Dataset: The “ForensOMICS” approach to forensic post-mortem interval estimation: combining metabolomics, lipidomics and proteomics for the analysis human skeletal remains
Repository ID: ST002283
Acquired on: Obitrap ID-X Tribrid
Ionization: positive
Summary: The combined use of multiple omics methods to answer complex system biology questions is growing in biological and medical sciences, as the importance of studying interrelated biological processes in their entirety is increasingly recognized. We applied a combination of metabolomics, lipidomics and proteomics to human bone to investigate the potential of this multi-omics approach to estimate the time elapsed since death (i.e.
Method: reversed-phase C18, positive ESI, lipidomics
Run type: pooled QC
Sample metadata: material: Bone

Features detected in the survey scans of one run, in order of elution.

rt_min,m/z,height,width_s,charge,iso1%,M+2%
1.64,511.2504,4.3e5,6,-,-,-
1.64,524.2828,4.3e5,3,-,-,-
1.64,483.2556,4.2e5,4,-,-,-
1.64,440.2134,4.1e5,5,-,-,-
1.64,384.1878,3.8e5,4,-,-,-
1.64,742.3869,3.6e5,6,-,-,-
1.64,625.3310,3.5e5,6,-,-,-
1.65,437.2355,1.5e6,5,1,28,20
1.65,481.2614,1.2e6,5,-,-,-
1.65,525.2872,1.0e6,4,-,-,-
1.65,651.3466,6.5e5,4,-,-,-
1.65,569.3128,6.0e5,6,-,-,-
1.65,517.2379,6.0e5,4,-,-,-
1.65,467.2610,5.6e5,6,-,-,-
1.65,382.2085,5.0e5,4,-,-,-
1.65,455.2613,4.8e5,5,-,-,-
1.65,519.2540,4.6e5,5,-,-,-
1.65,550.2976,4.5e5,4,-,-,-
1.65,497.2713,4.4e5,3,-,-,-
1.65,396.2240,4.2e5,5,-,-,-
1.65,410.2032,4.2e5,4,-,-,-
1.65,714.3567,4.2e5,6,-,-,-
1.65,453.2821,3.8e5,4,-,-,-
1.65,384.2243,3.8e5,4,-,-,-
1.66,393.2098,1.5e6,5,1,19,-
1.66,489.2432,6.6e5,3,-,-,-
1.66,560.2800,4.2e5,5,-,-,-
1.66,392.1911,3.9e5,3,-,-,-
1.66,616.3068,3.8e5,7,-,-,-
1.66,517.2739,3.6e5,6,-,-,-
1.66,602.2902,3.6e5,5,-,-,-
1.67,371.2278,8.6e5,7,-,-,-
1.67,397.2079,7.4e5,6,-,-,-
1.67,447.2325,5.9e5,3,-,-,-
1.67,630.3207,5.1e5,3,-,-,-
1.67,367.1973,4.7e5,3,-,-,-
1.67,376.1958,4.3e5,6,-,-,-
1.67,533.2694,3.7e5,7,-,-,-
1.67,495.2923,3.7e5,4,-,-,-
1.67,410.2396,3.6e5,6,-,-,-
1.67,404.1903,3.6e5,5,-,-,-
1.67,475.2640,6.2e5,7,-,-,-
1.67,434.2009,6.1e5,6,-,-,-
1.67,393.1747,3.7e5,6,-,-,-
1.68,419.1900,8.6e5,6,-,-,-
1.68,541.2613,4.9e5,6,-,-,-
1.69,476.2878,1.4e6,6,-,-,-
1.69,409.1835,1.0e6,4,-,-,-
1.69,453.2096,8.9e5,5,-,-,-
1.69,497.2356,7.1e5,5,-,-,-
1.69,437.2170,6.2e5,5,-,-,-
1.69,393.1911,5.6e5,6,-,-,-
1.69,402.2696,4.7e5,6,-,-,-
1.69,446.2010,4.7e5,6,-,-,-
1.69,481.2418,4.7e5,8,-,-,-
1.69,640.3889,4.2e5,5,-,-,-
1.69,388.2364,4.0e5,7,-,-,-
1.69,363.1637,3.8e5,5,-,-,-
1.69,446.2956,3.8e5,9,-,-,-
1.69,453.1917,3.6e5,4,-,-,-
1.69,395.1919,3.6e5,5,-,-,-
1.70,365.1575,9.2e5,7,-,-,-
1.70,358.2434,4.3e5,6,-,-,-
1.72,557.3469,2.0e6,6,2,63,-
1.72,601.3733,2.0e6,5,2,57,-
1.72,579.3602,1.9e6,5,1,30,-
1.72,377.1797,1.4e6,6,1,16,-
1.72,432.2618,1.2e6,6,-,-,-
1.72,623.3865,1.2e6,6,2,65,-
1.72,645.3996,1.1e6,5,2,83,-
1.72,520.3133,9.7e5,7,-,-,-
1.72,355.1974,8.1e5,9,-,-,-
1.72,667.4126,8.0e5,6,2,69,-
1.72,728.4413,6.8e5,5,-,-,-
1.72,689.9275,6.7e5,2,-,-,-
1.72,375.1642,5.8e5,6,-,-,-
1.72,684.4154,5.6e5,6,-,-,-
1.72,475.3253,5.6e5,3,-,-,-
1.72,530.3528,5.1e5,8,-,-,-
1.72,363.2001,4.9e5,8,-,-,-
1.72,772.4679,4.8e5,4,-,-,-
1.72,462.2325,4.6e5,5,-,-,-
1.72,490.3217,4.3e5,8,-,-,-
1.72,375.2008,4.0e5,6,-,-,-
1.72,551.2814,3.8e5,7,-,-,-
1.72,461.2899,3.7e5,7,-,-,-
1.72,574.3787,3.6e5,5,-,-,-
1.72,596.3636,3.6e5,3,-,-,-
1.73,405.2110,5.0e5,5,-,-,-
1.73,1140.6845,4.7e5,6,-,-,-
1.73,689.4259,3.9e5,6,-,-,-
1.75,513.3212,1.7e6,9,2,56,-
1.75,442.3009,1.2e6,5,-,-,-
1.75,398.2749,1.0e6,6,1,18,-
1.75,486.3270,7.9e5,5,-,-,-
1.76,920.5551,2.1e6,7,1,43,21
1.76,535.3342,2.0e6,6,2,44,-
1.76,964.5812,1.8e6,4,1,68,-
1.76,469.2953,1.6e6,9,-,-,-
1.76,491.3086,1.5e6,6,2,61,-
1.76,1008.6068,1.4e6,4,1,58,-
1.76,985.5103,1.1e6,2,1,36,-
1.76,579.8617,1.0e6,6,-,-,-
1.76,941.4837,9.3e5,5,1,53,-
1.76,1052.6330,8.8e5,5,1,66,-
1.76,1029.5357,7.6e5,2,1,65,-
1.76,819.5117,7.6e5,6,-,-,-
1.76,463.2302,7.5e5,4,-,-,-
1.76,1096.6581,7.2e5,4,1,57,-
1.76,487.3602,7.1e5,6,-,-,-
1.76,897.4580,7.1e5,6,1,73,41
1.76,354.2484,7.0e5,6,-,-,-
1.76,679.4381,7.0e5,12,-,-,-
1.76,547.3599,6.6e5,11,-,-,-
1.76,507.2559,6.2e5,5,-,-,-
1.76,443.3344,5.7e5,9,1,39,-
1.76,621.3961,5.7e5,7,-,-,-
1.76,719.4428,5.5e5,4,2,90,-
1.76,575.4119,5.4e5,5,-,-,-
1.76,826.5195,5.3e5,8,-,-,-
1.76,619.4382,4.9e5,4,-,-,-
1.76,419.2045,4.9e5,6,-,-,-
1.76,837.4590,4.8e5,3,-,-,-
1.76,399.3080,4.4e5,7,-,-,-
1.76,854.4351,4.2e5,9,-,-,-
1.76,473.3441,4.2e5,7,-,-,-
1.76,393.1539,4.1e5,7,-,-,-
1.76,881.4855,4.0e5,5,-,-,-
1.76,429.3184,3.9e5,10,-,-,-
1.76,741.4565,3.9e5,3,2,72,-
1.76,1073.5610,3.8e5,3,1,81,-
1.76,531.3860,3.8e5,5,-,-,-
1.76,1141.6884,3.8e5,6,-,-,-
1.76,447.2568,3.7e5,3,-,-,-
1.76,561.3968,3.5e5,9,-,-,-
1.77,810.9987,4.0e5,5,-,-,-
1.77,533.3443,3.8e5,8,-,-,-
1.79,675.9190,1.1e6,8,-,-,-
1.79,447.2824,9.8e5,7,2,53,-
1.79,469.7970,7.0e5,9,2,38,-
1.79,697.4298,7.0e5,9,1,46,-
1.79,827.0209,4.8e5,9,-,-,-
1.80,588.3690,7.5e5,8,-,-,-
1.80,790.4832,5.3e5,7,-,-,-
1.80,834.5097,4.5e5,9,-,-,-
1.82,565.8538,1.7e6,8,-,-,-
1.82,809.4062,1.1e6,6,1,47,-
1.82,635.4121,7.2e5,8,-,-,-
1.82,362.3052,6.4e5,9,-,-,-
1.82,503.3343,5.3e5,9,-,-,-
1.83,1068.6434,2.0e6,5,1,83,24
1.83,1112.6695,1.6e6,5,1,74,-
1.83,675.4173,1.3e6,8,1,28,-
1.83,813.5714,1.3e6,7,-,-,-
1.83,877.5324,1.2e6,8,1,40,-
1.83,765.3809,1.1e6,5,1,48,-
1.83,1001.5210,1.1e6,5,1,59,-
1.83,591.3861,1.0e6,5,-,-,-
1.83,853.4318,1.0e6,7,-,-,-
1.83,835.5837,1.0e6,7,-,-,-
1.83,1045.5465,9.8e5,4,1,78,-
1.83,957.4947,9.3e5,5,-,-,-
1.83,721.3546,9.2e5,7,1,46,-
1.83,1133.5985,7.7e5,5,-,-,-
1.83,741.4776,7.4e5,5,-,-,-
1.83,1089.5731,7.3e5,6,1,55,-
1.83,677.3287,7.1e5,7,1,41,-
1.83,1157.6994,7.0e5,6,1,55,-
1.83,723.4642,6.4e5,9,-,-,-
1.83,1026.6242,6.3e5,6,-,-,-
1.83,709.4474,5.9e5,4,-,-,-
1.83,982.5984,5.6e5,8,-,-,-
1.83,914.4731,5.3e5,7,-,-,-
1.83,633.3026,5.3e5,6,-,-,-
1.83,964.7113,5.1e5,4,-,-,-
1.83,477.8023,5.1e5,8,-,-,-
1.83,353.2297,5.0e5,7,-,-,-
1.83,992.7431,4.7e5,13,1,65,-
1.83,878.6388,4.7e5,6,-,-,-
1.83,749.4621,4.5e5,10,-,-,-
1.83,767.4904,4.0e5,12,-,-,-
1.83,880.6145,4.0e5,11,-,-,-
1.83,811.5106,3.8e5,9,-,-,-
1.83,1096.7898,3.8e5,10,-,-,-
1.83,654.4543,3.7e5,6,-,-,-
1.83,844.0824,3.7e5,7,-,-,-
1.83,517.3704,3.7e5,13,-,-,-
1.83,1177.6247,3.7e5,7,1,66,-
1.84,858.0985,5.2e5,12,-,-,-
1.84,548.3269,4.3e5,6,-,-,-
1.85,653.4044,1.4e6,9,2,89,-
1.85,443.2327,1.0e6,8,1,34,-
1.85,568.3470,1.0e6,8,1,34,-
1.85,763.4903,6.5e5,8,1,33,-
1.85,697.9554,5.2e5,6,-,-,-
1.85,504.3014,5.0e5,4,-,-,-
1.85,821.5684,4.1e5,13,-,-,-
1.85,727.9503,4.1e5,8,-,-,-
1.85,500.3170,3.6e5,10,-,-,-
1.86,612.3731,1.4e6,5,1,38,-
1.86,1025.6214,1.4e6,8,-,-,-
1.86,981.5954,1.3e6,7,-,-,-
1.86,1156.6953,8.5e5,6,-,-,-
1.86,777.5426,8.0e5,7,1,68,-
1.86,756.0316,7.2e5,11,-,-,-
1.86,356.3522,6.6e5,8,1,34,-
1.86,719.4659,5.4e5,8,2,89,-
1.86,958.4985,4.4e5,5,-,-,-
1.87,792.0600,9.3e5,15,-,-,-
1.87,442.3370,6.0e5,10,-,-,-
1.87,785.5025,5.7e5,8,2,93,-
1.87,697.9319,5.6e5,9,-,-,-
1.87,500.3787,4.1e5,7,-,-,-
1.87,807.5153,3.7e5,6,-,-,-
1.87,499.3137,1.8e6,7,2,57,-
1.87,601.4384,1.3e6,31,-,-,-
1.87,683.4225,9.5e5,8,-,-,-
1.87,527.9036,6.9e5,3,-,-,-
1.87,741.9799,5.9e5,6,-,-,-
1.87,727.4490,5.8e5,7,-,-,-
1.87,697.4531,5.6e5,7,-,-,-
1.87,763.9918,4.7e5,9,-,-,-
1.87,563.0675,4.5e5,10,-,-,-
1.87,747.5658,4.0e5,15,-,-,-
1.87,749.9638,3.9e5,7,-,-,-
1.87,367.2692,3.9e5,9,-,-,-
1.87,880.1117,3.9e5,8,-,-,-
1.88,524.3212,5.3e5,7,1,45,-
1.88,705.9374,5.1e5,9,-,-,-
1.89,460.2731,4.0e5,7,-,-,-
1.90,477.3006,5.2e5,9,-,-,-
1.91,639.3965,1.2e6,8,1,34,-
1.91,661.4098,1.0e6,7,2,97,-
1.91,683.9243,7.7e5,7,2,42,-
1.91,869.4430,6.7e5,5,1,63,-
1.91,705.4364,6.0e5,10,-,-,-
1.91,825.4169,5.1e5,5,1,77,-
1.91,1080.7952,4.2e5,9,-,-,-
1.92,690.4957,6.9e5,11,1,29,-
1.92,913.4683,6.7e5,3,-,-,-
1.92,734.5218,6.6e5,11,1,32,-
1.92,836.5883,4.7e5,13,-,-,-
1.93,437.3734,5.0e5,8,-,-,-
1.94,595.3704,1.6e6,6,2,68,-
1.94,617.3834,1.4e6,5,2,68,-
1.94,639.8983,8.7e5,8,-,-,-
1.94,452.3944,8.5e5,13,-,-,-
1.94,504.3198,4.0e5,5,-,-,-
1.96,646.4699,6.9e5,12,1,27,-
1.97,468.3891,1.8e6,13,1,25,-
1.97,551.3444,1.4e6,7,2,67,-
1.97,573.3571,1.3e6,6,2,78,-
1.97,408.3683,8.4e5,9,-,-,-
1.97,602.4444,7.9e5,9,-,-,-
1.97,380.3372,6.4e5,10,-,-,-
1.97,1172.7057,4.4e5,6,-,-,-
1.98,1084.6539,1.0e6,6,-,-,-
1.98,1128.6794,8.4e5,5,1,65,23
1.99,390.3215,4.9e5,10,-,-,-
2.00,529.3313,9.6e5,5,2,58,-
2.00,524.3607,4.4e5,6,2,79,-
2.01,710.4585,4.4e5,5,-,-,-
2.02,1040.6278,1.6e6,5,1,72,23
2.02,356.2794,1.6e6,7,1,19,-
2.02,660.4856,1.5e6,9,1,21,-
2.02,616.4604,1.3e6,7,1,29,-
2.02,704.5109,1.2e6,17,1,27,-
2.02,748.5366,1.1e6,13,1,25,-
2.02,604.3835,1.1e6,4,1,30,21
2.02,514.3939,8.3e5,4,1,28,-
2.02,558.4194,8.1e5,6,1,20,-
2.02,942.6340,7.9e5,3,1,49,17
2.02,478.3212,7.8e5,5,1,40,-
2.02,480.3343,7.3e5,7,2,60,-
2.02,470.3683,7.0e5,6,1,28,-
2.02,1085.6573,6.8e5,6,-,-,-
2.02,502.3471,6.1e5,5,2,53,-
2.02,382.2953,5.3e5,10,-,-,-
2.02,612.5184,5.1e5,10,1,39,-
2.02,378.3581,4.9e5,7,-,-,-
2.02,986.6596,4.6e5,4,1,62,-
2.02,353.2685,4.6e5,14,-,-,-
2.02,1080.7962,4.5e5,3,-,-,-
2.02,632.4145,4.5e5,3,1,41,-
2.02,357.3110,4.3e5,5,-,-,-
2.03,422.3841,9.3e5,6,1,16,-
2.03,360.3107,7.7e5,7,1,23,-
2.03,577.7431,4.4e5,7,-,-,-
2.03,534.0517,4.2e5,5,-,-,-
2.03,585.3605,4.2e5,5,-,-,-
2.03,546.3714,3.9e5,11,2,81,-
2.05,458.3218,3.5e5,7,2,86,-
2.07,791.5576,1.4e6,8,1,48,-
2.07,623.4516,1.4e6,17,2,58,-
2.07,898.6077,1.3e6,5,1,47,-
2.07,572.4347,1.2e6,7,1,28,-
2.07,584.3574,1.1e6,5,-,-,-
2.07,813.5711,9.6e5,7,1,53,-
2.07,484.3840,9.3e5,8,1,28,-
2.07,540.3315,8.8e5,3,1,32,-
2.07,746.5249,8.1e5,5,-,-,-
2.07,549.9167,7.5e5,7,-,-,-
2.07,466.4099,7.1e5,7,1,30,-
2.07,778.0450,7.0e5,8,-,-,-
2.07,496.4205,6.8e5,24,1,36,-
2.07,703.5389,6.5e5,4,-,-,-
2.07,510.4358,5.4e5,3,-,-,-
2.07,563.4022,5.4e5,5,-,-,-
2.07,578.0778,5.3e5,13,-,-,-
2.07,756.5319,5.1e5,3,-,-,-
2.07,594.4440,5.0e5,14,-,-,-
2.07,592.4188,5.0e5,5,-,-,-
2.07,790.5502,4.8e5,7,-,-,-
2.07,822.0711,4.6e5,4,-,-,-
2.07,439.3822,4.5e5,16,-,-,-
2.07,772.6133,3.8e5,3,-,-,-
2.08,746.5614,1.3e6,25,-,-,-
2.08,702.4991,1.2e6,4,-,-,-
2.08,689.9927,1.2e6,4,-,-,-
2.08,736.5323,1.2e6,4,1,34,-
2.08,528.4095,1.2e6,7,1,24,-
2.08,734.0188,1.0e6,10,1,17,-
2.08,835.5838,9.1e5,10,2,82,-
2.08,615.4862,8.4e5,7,-,-,-
2.08,601.9405,8.3e5,9,-,-,-
2.08,527.4342,8.3e5,7,1,21,-
2.08,682.4962,7.7e5,26,-,-,-
2.08,557.4124,7.3e5,29,-,-,-
2.08,857.5974,7.3e5,7,2,72,-
2.08,829.5894,6.8e5,3,1,38,-
2.08,418.3527,6.6e5,9,-,-,-
2.08,548.3929,6.5e5,4,3,61,-
2.08,426.3425,6.4e5,6,1,23,-
2.08,501.4413,5.5e5,3,1,44,-
2.08,879.6100,5.3e5,5,-,-,-
2.08,620.4370,5.3e5,5,1,39,54
2.08,513.3865,5.0e5,21,-,-,-
2.08,601.4702,4.9e5,4,-,-,-
2.08,904.6913,4.9e5,10,-,-,-
2.08,948.7176,4.7e5,7,1,63,-
2.08,1036.7698,4.5e5,4,-,-,-
2.08,664.4626,4.5e5,7,-,-,-
2.08,843.5823,4.4e5,5,-,-,-
2.08,672.4889,4.3e5,14,1,61,-
2.08,1124.8219,4.3e5,5,-,-,-
2.08,806.5114,4.3e5,4,1,46,-
2.08,1096.7901,4.0e5,6,1,65,-
2.08,749.0371,3.8e5,11,-,-,-
2.08,628.4986,3.7e5,14,-,-,-
2.08,920.6863,3.6e5,12,-,-,-
2.08,1140.8181,3.6e5,4,-,-,-
2.09,368.3161,8.6e5,7,-,-,-
2.09,491.2923,3.9e5,5,-,-,-
2.09,359.3267,3.9e5,4,-,-,-
2.10,658.4735,8.4e5,6,-,-,-
2.10,395.2769,6.7e5,8,-,-,-
2.10,536.3495,6.6e5,3,-,-,-
2.10,382.3166,6.1e5,4,-,-,-
2.10,576.4105,5.5e5,5,-,-,-
2.10,539.3829,5.0e5,3,-,-,-
2.10,533.7174,4.9e5,6,-,-,-
2.10,491.3739,4.8e5,6,-,-,-
2.10,507.3682,4.3e5,6,-,-,-
2.10,416.3371,4.1e5,6,-,-,-
2.10,822.5714,3.6e5,6,-,-,-
2.10,496.3055,3.5e5,3,-,-,-
2.11,776.4720,1.6e6,5,1,57,15
2.11,532.3848,5.5e5,10,1,33,46
2.13,468.3084,5.1e5,6,1,33,-
2.14,799.4794,3.6e5,6,-,-,-
2.15,732.4460,1.6e6,5,1,50,9
2.15,406.2800,1.5e6,5,1,23,-
2.15,361.2221,1.2e6,5,1,21,-
2.15,382.3318,1.0e6,11,-,-,-
2.15,614.4466,8.0e5,7,-,-,-
2.15,371.3272,8.0e5,6,1,17,-
2.15,570.4201,7.9e5,6,-,-,-
2.15,440.3579,7.2e5,10,1,19,-
2.15,355.2840,5.7e5,9,-,-,-
2.15,488.3591,4.5e5,9,1,36,-
2.15,772.5284,4.5e5,5,-,-,-
2.15,498.3998,4.4e5,9,1,26,-
2.15,393.2616,4.3e5,8,-,-,-
2.15,383.2043,3.9e5,5,-,-,-
2.16,544.3393,4.5e5,6,-,-,-
2.18,494.3240,1.4e6,6,1,24,-
2.19,629.4379,7.5e5,5,1,45,-
2.19,619.4385,7.0e5,4,-,-,-
2.19,487.3604,6.0e5,6,-,-,-
2.19,639.4071,5.9e5,3,-,-,-
2.19,683.4330,4.9e5,5,1,38,-
2.19,531.3862,4.8e5,4,-,-,-
2.19,575.4121,4.7e5,4,-,-,-
2.19,561.3964,3.7e5,5,1,36,-
2.19,444.3326,3.7e5,6,-,-,-
2.20,820.5976,8.8e5,4,1,29,-
2.20,526.3943,8.6e5,6,-,-,-
2.20,688.4200,8.5e5,5,1,48,-
2.20,520.3552,7.7e5,4,1,43,-
2.20,595.3812,5.8e5,3,-,-,-
